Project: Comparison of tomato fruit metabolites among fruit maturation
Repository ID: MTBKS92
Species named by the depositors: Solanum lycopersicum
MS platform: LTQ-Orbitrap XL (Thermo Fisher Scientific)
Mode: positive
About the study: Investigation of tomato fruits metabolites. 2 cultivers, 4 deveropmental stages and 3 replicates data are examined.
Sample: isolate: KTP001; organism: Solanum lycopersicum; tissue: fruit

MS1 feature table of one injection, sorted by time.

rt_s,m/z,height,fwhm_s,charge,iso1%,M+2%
1149,841.350,1.5e5,9,1,41,-
1149,209.117,4.0e4,22,-,-,-
1149,577.881,3.9e4,16,-,-,-
1149,343.102,3.8e4,13,-,-,-
1149,577.952,3.4e4,16,-,-,-
1152,598.249,3.7e4,9,-,-,-
1154,632.320,8.1e4,11,2,51,-
1156,790.459,1.0e5,11,1,27,-
1156,695.292,4.4e4,13,1,29,-
1159,325.143,3.3e4,11,-,-,-
1161,503.191,1.4e5,11,1,23,-
1161,538.228,9.5e4,11,1,28,-
1161,235.185,3.5e4,29,-,-,-
1161,199.308,3.3e4,17,-,-,-
1163,863.224,3.5e4,9,-,-,-
1165,595.166,8.7e4,9,1,30,-
1165,492.244,8.0e4,13,1,20,-
1165,235.184,5.3e4,11,-,-,-
1165,327.107,4.4e4,13,-,-,-
1165,475.217,3.5e4,9,-,-,-
1169,517.134,1.3e5,13,1,31,-
1170,327.097,3.9e4,6,-,-,-
1172,251.185,4.0e4,16,-,-,-
1172,578.067,3.6e4,26,-,-,-
1176,199.311,6.4e4,33,-,-,-
1176,327.086,6.2e4,5,-,-,-
1176,578.274,5.3e4,16,-,-,-
1179,578.149,4.3e4,45,-,-,-
1183,225.112,5.9e4,15,-,-,-
1183,207.102,4.5e4,9,-,-,-
1185,282.218,8.2e4,13,-,-,-
1185,404.191,6.0e4,13,-,-,-
1185,387.165,4.5e4,13,-,-,-
1187,158.003,3.2e5,259,-,-,-
1187,235.176,4.1e4,42,-,-,-
1187,151.097,3.6e4,67,-,-,-
1187,578.123,3.5e4,15,-,-,-
1187,190.058,3.2e4,247,-,-,-
1189,665.282,1.2e5,11,1,43,-
1190,327.085,5.1e4,13,-,-,-
1192,327.090,4.3e4,18,-,-,-
1192,577.953,3.2e4,16,-,-,-
1196,199.314,6.1e4,7,-,-,-
1196,578.314,3.8e4,14,-,-,-
1198,578.057,4.2e4,20,3,59,-
1198,273.170,3.8e4,40,-,-,-
1199,235.176,5.3e4,14,-,-,-
1201,235.184,7.5e4,20,-,-,-
1203,695.292,2.0e5,11,1,34,-
1203,677.282,1.7e5,11,1,38,-
1205,814.459,1.4e5,11,1,43,-
1205,644.320,5.8e4,9,2,75,-
1205,340.152,4.0e4,9,-,-,-
1207,295.102,7.8e4,12,-,-,-
1207,610.395,7.1e4,11,1,49,-
1207,325.113,4.7e4,11,-,-,-
1207,457.155,3.7e4,11,-,-,-
1207,652.405,3.4e4,9,-,-,-
1210,102.055,2.6e5,32,-,-,-
1210,327.100,5.3e4,23,-,-,-
1210,578.099,3.9e4,9,-,-,-
1212,199.310,6.0e4,21,-,-,-
1212,108.044,3.9e4,69,-,-,-
1212,578.115,3.3e4,25,-,-,-
1214,577.930,3.6e4,5,-,-,-
1216,209.117,5.1e4,13,-,-,-
1217,578.302,3.4e4,9,-,-,-
1219,327.077,6.0e4,14,-,-,-
1221,578.389,4.3e4,14,-,-,-
1223,457.207,1.7e5,11,1,20,-
1223,578.165,3.7e4,27,-,-,-
1223,290.142,3.5e4,13,-,-,-
1223,439.196,3.5e4,13,-,-,-
1225,199.311,7.9e4,11,-,-,-
1225,260.222,4.2e4,11,-,-,-
1226,578.288,4.0e4,14,-,-,-
1228,235.184,6.0e4,20,-,-,-
1230,327.105,5.4e4,5,-,-,-
1234,376.106,3.3e4,5,-,-,-
1235,199.313,5.9e4,25,-,-,-
1235,578.003,4.2e4,5,-,-,-
1239,235.176,4.8e4,13,-,-,-
1241,592.384,3.4e4,11,-,-,-
1243,538.218,8.9e4,13,1,33,-
1243,578.162,3.3e4,9,-,-,-
1244,163.039,4.9e4,13,-,-,-
1246,702.260,4.5e4,7,-,-,-
1248,199.318,7.1e4,7,-,-,-
1248,314.139,6.9e4,11,-,-,-
1250,295.102,1.9e5,13,1,14,-
1250,643.312,1.8e5,11,2,56,-
1250,650.390,9.3e4,9,1,32,-
1250,457.155,7.2e4,13,1,25,-
1252,199.316,6.1e4,9,-,-,-
1252,327.105,5.7e4,7,-,-,-
1256,644.319,5.3e4,13,2,73,-
1257,814.459,1.3e5,16,1,51,14
1257,209.154,5.5e4,16,-,-,-
1257,652.405,3.9e4,13,-,-,-
1259,327.081,5.4e4,20,-,-,-
